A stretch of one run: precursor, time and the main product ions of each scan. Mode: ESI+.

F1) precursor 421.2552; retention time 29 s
MZ = [404.3213, 403.2918, 391.2172, 387.3264, 386.2103, 385.4327, 377.3015, 376.4061, 363.3401, 362.1478, 361.1696, 359.3114, 349.1407, 347.1927, 339.2174, 333.3090, 317.1740, 305.3823, 299.1277, 291.1731, 169.1517, 155.1273];
rel = [39, 100, 13, 10, 15, 19, 11, 22, 18, 18, 30, 15, 8, 10, 10, 17, 7, 9, 8, 12, 17, 16];

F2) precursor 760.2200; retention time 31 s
MZ = [431.0862, 417.0343, 416.0370, 415.0359, 361.0246, 360.0285, 359.0275, 357.0685, 356.0710, 355.0698, 343.0152, 341.0178, 301.0583, 300.0618, 299.0616, 283.0483, 281.0510, 239.0947, 225.0428, 221.0841, 167.0557, 149.0446];
rel = [26, 49, 20, 30, 44, 23, 52, 34, 18, 38, 22, 25, 49, 32, 100, 21, 53, 23, 24, 36, 19, 66];

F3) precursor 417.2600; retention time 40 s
MZ = [400.2869, 399.2061, 382.2724, 381.2064, 376.7166, 372.9954, 359.1277, 357.9720, 357.0500, 355.1714, 354.1371, 344.0744, 342.8868, 339.1965, 329.2669, 327.0508, 313.1505, 269.2213, 263.2026, 257.1733, 255.0741, 209.2011];
rel = [59, 100, 12, 10, 14, 17, 19, 19, 30, 10, 14, 9, 20, 22, 24, 14, 11, 9, 12, 12, 9, 14];

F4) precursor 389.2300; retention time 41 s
MZ = [379.7804, 372.3032, 371.2465, 366.1131, 355.2560, 354.3758, 346.0657, 345.2116, 344.2360, 336.4009, 331.1920, 329.1169, 326.2941, 325.3834, 305.9059, 303.2494, 301.1088, 290.9793, 259.2406, 255.1577, 167.1770, 149.1265];
rel = [8, 55, 100, 5, 6, 16, 18, 11, 20, 5, 23, 25, 9, 11, 4, 11, 10, 5, 8, 7, 7, 5];

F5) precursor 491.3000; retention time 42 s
MZ = [474.3297, 473.3251, 461.1161, 456.3232, 455.3491, 447.0444, 433.4701, 430.9444, 417.4732, 403.3181, 391.4768, 387.1819, 371.2186, 361.2160, 357.3858, 349.3309, 331.0735, 325.2627, 286.1422, 269.1986, 243.1809, 193.1714];
rel = [21, 100, 9, 14, 7, 16, 9, 29, 13, 22, 9, 8, 8, 11, 7, 6, 7, 7, 6, 8, 8, 7];

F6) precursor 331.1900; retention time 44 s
MZ = [327.2191, 314.2182, 313.2693, 300.2433, 296.2310, 295.3173, 287.1407, 286.2958, 285.2702, 271.1572, 268.2316, 254.9731, 252.9808, 244.9699, 231.1771, 204.0367, 183.1057, 177.0335, 155.1430, 151.0792, 149.1194, 123.0647];
rel = [8, 76, 100, 10, 18, 29, 21, 6, 34, 37, 11, 35, 74, 6, 11, 7, 14, 10, 9, 13, 19, 7];

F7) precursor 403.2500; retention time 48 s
MZ = [387.1812, 386.2004, 385.1522, 368.1890, 367.3119, 357.9968, 346.0576, 345.1267, 343.0771, 340.3643, 329.3366, 325.9603, 315.2625, 313.2163, 299.0428, 285.2563, 271.1451, 257.1858, 255.1538, 214.1296, 197.1002, 195.1620];
rel = [8, 60, 100, 23, 13, 15, 17, 29, 46, 13, 34, 12, 9, 12, 16, 9, 20, 9, 16, 9, 18, 9];

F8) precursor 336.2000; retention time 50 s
MZ = [321.3506, 319.1355, 318.1832, 301.2653, 300.2698, 293.0752, 292.2592, 290.1195, 283.2435, 278.0468, 276.9625, 273.2057, 251.1545, 238.2733, 231.2140, 191.1754, 181.0457, 141.1516, 123.1241, 115.0834, 112.9733, 97.0591];
rel = [12, 100, 61, 34, 7, 11, 8, 10, 8, 24, 16, 24, 8, 9, 6, 6, 9, 12, 21, 14, 10, 11];

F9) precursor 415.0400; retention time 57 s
MZ = [406.1809, 399.0105, 398.2820, 397.2394, 396.3516, 379.3191, 372.7239, 371.0566, 370.2238, 369.2574, 357.1850, 355.9897, 355.1069, 353.2302, 352.3142, 341.2322, 327.1299, 283.1218, 267.2035, 257.2641, 211.1802, 209.1014];
rel = [18, 12, 54, 100, 21, 41, 29, 11, 11, 14, 30, 14, 38, 15, 13, 25, 38, 22, 18, 11, 16, 14];

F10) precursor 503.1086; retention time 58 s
MZ = [487.1183, 486.2884, 485.6526, 484.8772, 481.2122, 473.4723, 468.3099, 459.2396, 445.4302, 440.2044, 429.2723, 428.3011, 427.1541, 423.0467, 415.1989, 413.3596, 400.9299, 399.3499, 341.0371, 299.1497, 281.0552, 221.1395];
rel = [7, 11, 34, 24, 5, 8, 9, 16, 9, 8, 10, 6, 6, 7, 56, 7, 6, 5, 15, 7, 100, 13];

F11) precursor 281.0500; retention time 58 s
MZ = [281.0508, 276.9870, 265.0199, 263.2006, 263.1642, 263.1288, 263.0900, 254.9614, 245.1514, 236.9486, 235.1679, 235.1316, 235.0990, 221.1155, 217.1541, 193.1205, 189.1624, 179.1076, 175.1109, 123.0801, 109.1011, 109.0646];
rel = [100, 1, 2, 2, 4, 5, 2, 3, 3, 3, 2, 2, 1, 2, 1, 2, 1, 1, 2, 3, 2, 2];

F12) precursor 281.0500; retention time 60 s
MZ = [264.1914, 263.2294, 252.1529, 245.2836, 239.2073, 237.1135, 235.1908, 223.1452, 222.1450, 221.1404, 217.1549, 210.1391, 207.2273, 202.1362, 197.1294, 195.0415, 193.1414, 191.0980, 181.1329, 175.0573, 165.0505, 123.1655];
rel = [4, 100, 6, 13, 4, 10, 22, 7, 5, 11, 2, 2, 6, 3, 3, 5, 4, 3, 3, 3, 2, 12];

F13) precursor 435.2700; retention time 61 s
MZ = [419.0532, 418.1102, 417.2696, 400.1082, 399.3243, 392.0646, 391.0024, 389.2652, 377.1485, 376.2445, 375.2119, 347.3765, 346.3142, 335.1724, 324.9884, 324.1017, 322.9574, 322.0943, 321.0015, 304.8921, 303.2990, 211.0384];
rel = [4, 14, 59, 4, 8, 12, 7, 5, 18, 4, 13, 4, 5, 6, 39, 4, 100, 5, 37, 4, 6, 15];

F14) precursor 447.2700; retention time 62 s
MZ = [432.0211, 431.1741, 430.3485, 429.2971, 389.0555, 387.0132, 359.1519, 357.0081, 343.1714, 307.2648, 289.2342, 149.0359];
rel = [5, 100, 15, 14, 3, 5, 3, 3, 5, 3, 10, 3];

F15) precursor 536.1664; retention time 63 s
MZ = [503.1075, 415.0362, 359.0282, 355.0687, 344.9760, 341.0174, 326.9649, 299.0615, 281.0509, 239.0945, 225.0425, 223.0633, 221.0839, 167.0553, 149.0447, 147.0658];
rel = [3, 47, 16, 2, 20, 9, 4, 100, 57, 6, 4, 10, 10, 16, 52, 3];

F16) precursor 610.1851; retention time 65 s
MZ = [489.0557, 418.9952, 415.0359, 400.9843, 355.0694, 344.9756, 299.0614, 285.0092, 281.0507, 266.9982, 239.0944, 225.0427, 221.0839, 167.0552, 149.0446];
rel = [3, 7, 10, 11, 100, 5, 22, 26, 13, 4, 16, 3, 24, 5, 17];

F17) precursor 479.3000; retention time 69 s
MZ = [474.0333, 462.2940, 461.3069, 443.4139, 436.1564, 435.1115, 421.3382, 420.1187, 419.2496, 417.7885, 403.3117, 390.8880, 381.7713, 375.7950, 366.3184, 349.2288, 340.1929, 338.2409, 321.2230, 305.3021, 165.1327, 151.1394];
rel = [9, 37, 100, 11, 8, 24, 21, 7, 18, 7, 10, 7, 6, 9, 6, 11, 6, 5, 6, 5, 6, 6];

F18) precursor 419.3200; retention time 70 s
MZ = [402.2649, 401.2079, 384.3078, 383.3554, 375.1714, 373.0751, 361.0864, 359.1589, 356.4104, 345.1700, 338.7958, 334.2058, 331.1694, 330.2878, 329.1919, 294.0771, 293.2467, 287.2503, 275.1596, 271.1245, 149.0418, 127.0654];
rel = [42, 100, 12, 19, 8, 12, 9, 27, 17, 19, 7, 8, 13, 8, 10, 8, 49, 9, 68, 7, 8, 49];

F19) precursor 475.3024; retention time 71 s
MZ = [458.2789, 457.2231, 440.4005, 431.2302, 422.6863, 419.2764, 417.2479, 415.0587, 413.1061, 403.2164, 401.2706, 390.0921, 387.3425, 385.1986, 377.3047, 363.2083, 347.3186, 345.2491, 303.0281, 283.1238, 269.1426, 211.0939];
rel = [47, 100, 21, 18, 11, 15, 37, 48, 11, 30, 12, 11, 21, 18, 14, 11, 9, 43, 12, 19, 14, 11];

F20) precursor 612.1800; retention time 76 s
MZ = [420.9927, 417.0344, 402.9824, 357.0672, 356.0702, 355.0696, 301.0589, 300.0622, 299.0616, 287.0064, 286.0094, 285.0095, 283.0475, 281.0513, 241.0909, 240.0955, 239.0945, 223.0808, 222.0847, 221.0840, 167.0556, 149.0447];
rel = [8, 13, 12, 100, 37, 56, 16, 7, 18, 17, 10, 22, 8, 11, 7, 6, 19, 11, 7, 23, 6, 22];

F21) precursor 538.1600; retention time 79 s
MZ = [417.0339, 416.0361, 415.0361, 361.0251, 360.0284, 346.9734, 344.9759, 343.0147, 301.0583, 300.0616, 299.0610, 283.0477, 282.0509, 281.0506, 239.0939, 223.0641, 221.0837, 169.0512, 167.0551, 151.0414, 150.0432, 149.0445];
rel = [75, 11, 12, 19, 7, 27, 11, 11, 100, 39, 90, 55, 26, 48, 7, 12, 12, 7, 25, 22, 8, 79];

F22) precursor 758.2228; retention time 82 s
MZ = [503.1066, 475.0008, 429.0890, 415.0364, 400.9819, 359.0283, 355.0696, 344.9764, 341.0177, 326.9651, 299.0614, 295.1011, 285.0091, 281.0509, 239.0944, 225.0426, 223.0624, 221.0841, 207.0317, 167.0553, 149.0448, 147.0647];
rel = [4, 5, 14, 55, 3, 72, 39, 17, 35, 6, 100, 2, 14, 61, 25, 27, 4, 37, 3, 17, 61, 3];

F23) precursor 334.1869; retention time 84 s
MZ = [317.2659, 316.2587, 306.0559, 303.9684, 299.1677, 290.3204, 288.2675, 270.9764, 229.2206, 187.2109, 183.1342, 171.1633, 169.1577, 167.1353, 165.1776, 131.1316, 123.1259, 115.0898, 113.0369, 111.1457, 109.1394, 101.1076];
rel = [100, 36, 10, 8, 33, 15, 9, 9, 12, 11, 12, 19, 39, 32, 8, 12, 24, 25, 21, 28, 9, 33];

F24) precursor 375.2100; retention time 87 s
MZ = [359.1157, 358.2180, 357.1176, 347.3755, 346.2946, 340.2927, 339.1295, 332.7548, 331.2341, 319.1780, 317.0768, 315.1208, 312.9722, 312.1058, 298.2116, 293.3619, 287.2369, 275.1498, 271.2963, 265.0336, 201.0892, 139.1853];
rel = [18, 38, 100, 16, 8, 19, 20, 9, 25, 12, 11, 49, 8, 10, 10, 13, 11, 12, 10, 18, 11, 13];

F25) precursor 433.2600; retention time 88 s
MZ = [416.3935, 415.2887, 398.2762, 389.2797, 388.3615, 373.0382, 371.2184, 352.2916, 345.1589, 344.1442, 329.2506, 324.0173, 322.9798, 322.0150, 320.9916, 318.9922, 303.2351, 289.1464, 211.0065, 209.0909, 198.1407, 99.0422];
rel = [15, 17, 2, 5, 2, 8, 3, 3, 2, 2, 3, 6, 64, 10, 100, 8, 3, 3, 6, 6, 2, 4];

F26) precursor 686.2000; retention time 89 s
MZ = [431.0862, 429.0897, 402.9832, 361.0252, 360.0275, 359.0281, 357.0669, 356.0704, 355.0688, 343.0147, 342.0182, 341.0172, 301.0584, 299.0614, 287.0067, 285.0095, 239.0941, 225.0426, 223.0801, 221.0837, 167.0548, 149.0447];
rel = [33, 18, 13, 100, 54, 98, 58, 32, 51, 42, 19, 45, 14, 20, 13, 25, 33, 49, 15, 44, 15, 55];

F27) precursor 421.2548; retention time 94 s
MZ = [405.3704, 404.2607, 403.2021, 393.2806, 389.0827, 385.1791, 375.3134, 363.2314, 361.2169, 358.0580, 337.3192, 334.3359, 333.2155, 323.3274, 319.1332, 291.1719, 267.2020, 251.1410, 203.1418, 169.0023, 154.9404, 123.1098];
rel = [4, 24, 100, 4, 6, 17, 4, 14, 15, 4, 10, 4, 5, 11, 4, 4, 4, 5, 3, 4, 5, 7];

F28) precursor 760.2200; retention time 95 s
MZ = [417.0344, 416.0382, 415.0359, 361.0256, 360.0277, 359.0282, 357.0668, 356.0712, 355.0689, 343.0145, 341.0153, 301.0584, 300.0624, 299.0616, 283.0492, 282.0503, 281.0507, 239.0942, 225.0427, 221.0838, 167.0551, 149.0447];
rel = [43, 20, 26, 49, 27, 49, 28, 17, 27, 19, 30, 55, 33, 100, 28, 20, 59, 26, 40, 38, 32, 91];

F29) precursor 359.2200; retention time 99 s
MZ = [342.3127, 341.2408, 323.2271, 315.1252, 313.2860, 303.2443, 301.1923, 300.0755, 299.2517, 275.2016, 271.1382, 253.8897, 241.2553, 229.2238, 227.1521, 215.1994, 211.1275, 209.1550, 205.2359, 179.0199, 175.1976, 155.1922];
rel = [30, 100, 6, 12, 11, 4, 14, 12, 24, 11, 11, 6, 6, 4, 11, 7, 5, 3, 3, 5, 5, 6];

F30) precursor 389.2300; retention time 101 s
MZ = [372.1727, 371.2630, 360.6836, 357.3421, 355.2511, 354.2368, 353.2863, 345.2370, 336.2492, 335.1877, 331.9488, 329.2061, 326.2733, 313.2791, 292.0092, 269.2402, 265.2443, 264.1856, 257.1562, 237.2720, 197.2190, 163.1819];
rel = [90, 100, 6, 6, 11, 28, 16, 15, 10, 6, 5, 12, 14, 6, 8, 10, 7, 7, 5, 7, 7, 7];

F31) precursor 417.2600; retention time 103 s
MZ = [417.2606, 409.9203, 401.0309, 400.1245, 399.2072, 387.2489, 381.0844, 374.1439, 373.2471, 372.1805, 357.0280, 333.0928, 332.0449, 329.1219, 327.1377, 319.1244, 314.0753, 311.1857, 305.1629, 287.0500, 271.2314, 197.1528];
rel = [43, 10, 21, 75, 100, 12, 19, 11, 9, 9, 52, 12, 11, 27, 28, 12, 11, 11, 9, 15, 9, 9];

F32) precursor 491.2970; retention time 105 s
MZ = [474.9426, 474.2684, 473.1800, 470.1030, 463.0892, 448.0367, 447.2084, 437.1940, 433.2783, 431.1932, 429.1663, 428.0899, 405.2914, 403.1843, 401.2289, 392.9730, 385.0880, 383.2813, 301.1740, 245.1685, 208.1988, 123.0950];
rel = [10, 58, 100, 19, 20, 13, 36, 11, 25, 59, 15, 28, 10, 38, 25, 12, 18, 12, 11, 12, 12, 22];

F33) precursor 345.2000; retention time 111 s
MZ = [329.0362, 328.2071, 327.1459, 317.1550, 310.3359, 309.2058, 299.1232, 287.1058, 285.1553, 282.1475, 271.1016, 260.9846, 256.0746, 255.0892, 249.2040, 227.1472, 226.1306, 213.0798, 211.1519, 199.0076, 197.1845, 137.1014];
rel = [9, 39, 100, 14, 14, 31, 7, 15, 39, 7, 35, 13, 8, 9, 12, 10, 9, 7, 27, 14, 15, 11];

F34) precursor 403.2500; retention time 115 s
MZ = [388.2358, 386.2638, 385.2144, 372.8851, 368.2136, 360.0812, 359.0638, 357.2653, 347.4218, 345.0974, 342.7993, 341.2132, 340.1981, 329.1763, 325.2019, 313.1807, 311.2650, 301.3421, 271.1313, 255.2384, 243.0120, 197.1494];
rel = [7, 37, 100, 14, 9, 10, 13, 6, 13, 19, 10, 21, 7, 9, 7, 7, 8, 11, 7, 10, 7, 8];

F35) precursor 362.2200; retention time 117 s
MZ = [345.2020, 344.2932, 334.4044, 327.2256, 326.2596, 318.2846, 316.1797, 302.9560, 302.1094, 301.1183, 299.8649, 299.2276, 289.1877, 285.0630, 277.1352, 272.2020, 269.0879, 249.1039, 232.2550, 169.1661, 153.1154, 127.0060];
rel = [100, 48, 6, 15, 6, 7, 5, 10, 13, 4, 4, 14, 5, 11, 6, 4, 4, 7, 9, 7, 4, 4];

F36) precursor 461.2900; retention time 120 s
MZ = [452.7664, 444.3540, 443.2554, 426.0701, 418.7998, 417.2596, 407.4343, 403.2983, 401.2165, 399.2421, 387.2398, 373.2508, 368.6538, 365.1357, 357.1193, 347.1373, 329.2081, 300.2321, 289.2701, 269.2928, 255.1274, 197.0892];
rel = [13, 42, 100, 15, 10, 7, 12, 17, 46, 15, 7, 8, 10, 7, 12, 7, 19, 8, 9, 10, 15, 12];

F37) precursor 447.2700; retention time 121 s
MZ = [431.1305, 430.2785, 429.1956, 412.1335, 411.0960, 403.2548, 401.2294, 388.7777, 387.1510, 385.2482, 370.3731, 343.1011, 316.9576, 307.2173, 289.0062, 140.9016];
rel = [100, 16, 12, 5, 3, 5, 4, 5, 4, 2, 3, 4, 2, 5, 13, 7];

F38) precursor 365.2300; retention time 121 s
MZ = [347.0473, 305.1321, 250.1682, 235.9441, 234.7465, 195.8073, 172.0161, 123.1168, 123.0799];
rel = [97, 100, 85, 86, 88, 90, 94, 94, 96];

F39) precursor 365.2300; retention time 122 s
MZ = [348.1556, 347.3113, 346.6535, 337.2167, 329.2612, 323.1866, 321.1278, 319.2177, 307.1566, 305.1447, 303.1081, 287.2419, 277.2509, 269.2911, 263.2307, 248.1716, 247.1819, 229.2185, 210.2165, 203.1396, 179.1936, 105.1370];
rel = [31, 100, 9, 9, 7, 8, 8, 7, 9, 15, 9, 7, 10, 7, 9, 10, 6, 8, 7, 12, 7, 5];

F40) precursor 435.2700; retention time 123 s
MZ = [371.1137, 333.3431, 212.9461, 210.9500, 208.9531, 109.8483, 98.9842];
rel = [3, 2, 9, 20, 4, 2, 100];

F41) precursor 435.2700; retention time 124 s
MZ = [418.2871, 417.2198, 407.6847, 399.4054, 396.7975, 392.1305, 389.2860, 377.2424, 375.1406, 363.2505, 361.2070, 355.1467, 345.3541, 325.7992, 324.9277, 324.0809, 322.9484, 320.9580, 305.2106, 213.0542, 210.9456, 209.0436];
rel = [30, 73, 5, 4, 8, 8, 4, 5, 22, 5, 8, 4, 4, 6, 31, 12, 100, 34, 9, 8, 6, 12];

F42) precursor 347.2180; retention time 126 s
MZ = [331.1899, 330.2327, 313.1733, 303.2150, 297.2400, 292.2847, 289.1143, 288.1453, 285.1644, 273.1869, 267.9214, 253.2010, 251.2451, 244.1607, 241.1901, 236.2104, 202.0645, 185.2239, 169.1879, 167.0598, 127.1480, 113.1353];
rel = [100, 26, 41, 7, 4, 6, 5, 7, 10, 4, 4, 5, 7, 5, 6, 6, 4, 9, 6, 5, 5, 11];

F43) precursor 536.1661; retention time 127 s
MZ = [503.1073, 415.0366, 359.0287, 355.0694, 344.9763, 341.0180, 326.9654, 299.0618, 281.0512, 239.0948, 225.0429, 223.0636, 221.0842, 167.0555, 149.0449, 147.0654];
rel = [3, 46, 16, 3, 21, 9, 5, 100, 60, 7, 4, 10, 10, 15, 52, 2];

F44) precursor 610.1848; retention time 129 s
MZ = [489.0542, 418.9948, 415.0358, 400.9844, 355.0695, 344.9760, 299.0616, 285.0094, 281.0509, 266.9985, 239.0946, 225.0431, 221.0840, 167.0553, 149.0447];
rel = [2, 8, 10, 11, 100, 5, 22, 27, 12, 3, 16, 3, 25, 5, 16];

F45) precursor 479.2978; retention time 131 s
MZ = [468.3944, 462.2155, 461.2337, 451.4040, 443.3969, 435.9926, 435.1664, 421.3141, 420.1578, 419.2418, 418.2263, 417.2953, 416.3631, 399.2500, 395.1020, 391.2691, 389.1416, 381.4697, 364.0562, 359.2527, 347.1571, 335.1746];
rel = [8, 45, 100, 7, 13, 14, 25, 33, 11, 47, 8, 11, 12, 8, 10, 8, 21, 12, 7, 11, 8, 8];

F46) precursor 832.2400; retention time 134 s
MZ = [832.2277, 823.0638, 815.1873, 814.1044, 782.3813, 774.2050, 772.6827, 670.0428, 645.3966, 589.0259, 577.1995, 503.2175, 429.2431, 415.0553, 401.1390, 369.0507, 356.0046, 355.1450, 340.9954, 281.0566, 266.9967, 221.0513];
rel = [9, 2, 14, 5, 3, 3, 4, 2, 2, 3, 14, 17, 14, 4, 2, 3, 5, 100, 7, 15, 9, 4];

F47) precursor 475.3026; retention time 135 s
MZ = [460.3690, 458.1714, 457.3606, 446.9883, 445.1303, 443.3820, 440.2373, 431.1825, 429.4265, 417.0742, 416.2328, 415.1128, 412.2504, 401.3008, 387.2513, 377.1956, 375.1955, 372.4179, 357.2678, 293.8746, 285.1665, 242.9714];
rel = [7, 53, 100, 7, 7, 11, 15, 28, 11, 19, 10, 43, 7, 12, 13, 9, 8, 7, 22, 15, 12, 7];

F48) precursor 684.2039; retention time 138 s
MZ = [489.0552, 475.0024, 429.0882, 418.9932, 415.0345, 400.9835, 359.0281, 355.0696, 341.0175, 299.0615, 295.1019, 285.0094, 281.0503, 266.9989, 239.0946, 225.0426, 223.0629, 221.0839, 167.0549, 149.0447];
rel = [3, 5, 35, 6, 3, 9, 100, 59, 47, 18, 3, 19, 10, 2, 19, 31, 5, 32, 8, 27];

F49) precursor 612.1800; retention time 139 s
MZ = [420.9934, 417.0331, 402.9816, 357.0671, 356.0700, 355.0695, 301.0588, 300.0617, 299.0615, 287.0060, 286.0098, 285.0094, 283.0482, 281.0512, 241.0910, 239.0945, 223.0802, 222.0843, 221.0840, 167.0555, 151.0415, 149.0448];
rel = [7, 13, 12, 100, 37, 62, 14, 7, 17, 20, 9, 22, 8, 10, 8, 18, 11, 6, 27, 8, 6, 24];

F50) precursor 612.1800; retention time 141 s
MZ = [595.2870, 594.6697, 579.1270, 373.1957, 372.2361, 371.1310, 357.0644, 356.0630, 355.0644, 283.0784, 282.0350, 281.0665, 269.0432, 221.1066];
rel = [7, 4, 11, 8, 2, 3, 100, 43, 57, 4, 3, 4, 2, 6];

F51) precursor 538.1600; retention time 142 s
MZ = [417.0341, 361.0248, 359.0275, 346.9734, 345.9755, 344.9756, 343.0142, 328.9624, 301.0583, 300.0618, 299.0613, 283.0478, 282.0512, 281.0506, 239.0945, 225.0431, 223.0644, 221.0835, 167.0552, 151.0412, 150.0433, 149.0446];
rel = [34, 20, 7, 43, 14, 19, 11, 10, 97, 42, 90, 56, 24, 45, 10, 9, 14, 14, 31, 26, 13, 100];

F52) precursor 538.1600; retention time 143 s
MZ = [521.1455, 519.7242, 505.1462, 283.0322, 282.0824, 281.0239];
rel = [100, 2, 32, 10, 4, 7];

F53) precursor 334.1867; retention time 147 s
MZ = [317.2586, 316.2336, 299.2156, 288.9361, 271.1986, 262.0650, 260.1523, 257.2545, 244.0852, 213.0278, 204.0984, 183.1376, 173.0743, 171.1802, 169.1758, 167.1568, 149.1148, 113.0650, 111.0883, 109.1152, 101.0729, 97.1335];
rel = [100, 41, 45, 20, 29, 57, 14, 13, 38, 13, 12, 13, 13, 27, 19, 29, 19, 18, 13, 21, 20, 27];

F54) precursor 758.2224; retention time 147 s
MZ = [503.1098, 475.0023, 429.0876, 418.9933, 415.0359, 400.9806, 359.0282, 355.0695, 344.9756, 341.0172, 326.9648, 299.0614, 295.1002, 285.0088, 281.0509, 239.0947, 225.0427, 223.0622, 221.0838, 167.0553, 149.0447, 147.0663];
rel = [3, 6, 18, 3, 55, 3, 78, 42, 24, 35, 3, 100, 3, 14, 54, 22, 31, 4, 38, 17, 58, 3];

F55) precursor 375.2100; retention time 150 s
MZ = [375.2076, 358.1313, 357.1755, 347.3338, 340.3578, 339.1766, 332.2867, 331.1286, 330.3802, 318.9803, 315.0261, 297.2429, 295.8963, 277.8641, 277.0577, 265.0162, 256.8180, 255.1288, 254.1094, 223.1157, 220.1716, 123.0903];
rel = [20, 30, 100, 12, 4, 6, 4, 27, 8, 3, 5, 4, 5, 6, 5, 5, 5, 5, 4, 3, 4, 4];

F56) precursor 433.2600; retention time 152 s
MZ = [416.2065, 415.2516, 398.3890, 397.3062, 389.1176, 388.3046, 375.2582, 357.3963, 353.1075, 352.3329, 345.0658, 342.9028, 335.1101, 323.0023, 321.9806, 320.8931, 319.0079, 313.1799, 262.0938, 210.9854, 208.9728, 194.0299];
rel = [21, 40, 4, 7, 3, 9, 6, 3, 3, 3, 8, 3, 3, 82, 6, 100, 11, 3, 4, 6, 7, 3];

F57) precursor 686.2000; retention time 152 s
MZ = [431.0869, 429.0893, 361.0254, 360.0286, 359.0279, 357.0672, 356.0694, 355.0690, 343.0160, 342.0182, 341.0176, 299.0612, 287.0067, 285.0089, 281.0518, 239.0943, 226.0423, 225.0427, 223.0813, 221.0836, 167.0556, 149.0448];
rel = [40, 14, 93, 62, 100, 72, 27, 55, 44, 27, 49, 23, 15, 29, 15, 27, 13, 44, 23, 56, 18, 53];

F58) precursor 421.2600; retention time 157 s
MZ = [413.0057, 412.2163, 404.8554, 404.1294, 403.2816, 393.3747, 389.2000, 386.1392, 385.2345, 377.2563, 376.2108, 375.2507, 363.2580, 361.2090, 358.2345, 357.2490, 349.2413, 341.2106, 333.1451, 321.2593, 319.3567, 293.0979];
rel = [29, 30, 6, 35, 100, 6, 12, 11, 11, 9, 8, 14, 5, 7, 4, 7, 4, 4, 4, 5, 4, 5];

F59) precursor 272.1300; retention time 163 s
MZ = [255.0983, 254.1484, 253.1863, 252.1507, 240.0956, 237.1795, 236.1226, 227.1117, 226.1351, 225.2426, 218.2466, 216.1589, 212.1300, 198.1006, 197.1120, 190.1136, 174.1320, 170.0865, 168.1705, 156.0730, 154.1417, 142.0888];
rel = [100, 80, 9, 4, 9, 4, 10, 7, 73, 14, 4, 5, 6, 14, 6, 5, 10, 8, 4, 6, 8, 4];

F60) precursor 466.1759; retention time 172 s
MZ = [466.1812, 410.1203, 409.1168, 403.3145, 393.0862, 353.0530, 341.2845, 337.0260, 237.1044, 180.0497, 179.0465, 175.0156, 161.0365, 149.0361, 133.0859, 126.0219, 123.1178, 123.0804, 111.0807, 111.0447, 99.0442, 97.0646];
rel = [40, 100, 42, 4, 41, 4, 6, 7, 4, 23, 75, 6, 11, 8, 25, 8, 5, 11, 6, 5, 13, 12];

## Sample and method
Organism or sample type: Homo sapiens
Instrument: LTQ Orbitrap Velos
Time: 48 h
Treatment: mock infection (control)
Method: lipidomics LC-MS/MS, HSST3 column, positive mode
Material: primary lung fibroblasts
Study: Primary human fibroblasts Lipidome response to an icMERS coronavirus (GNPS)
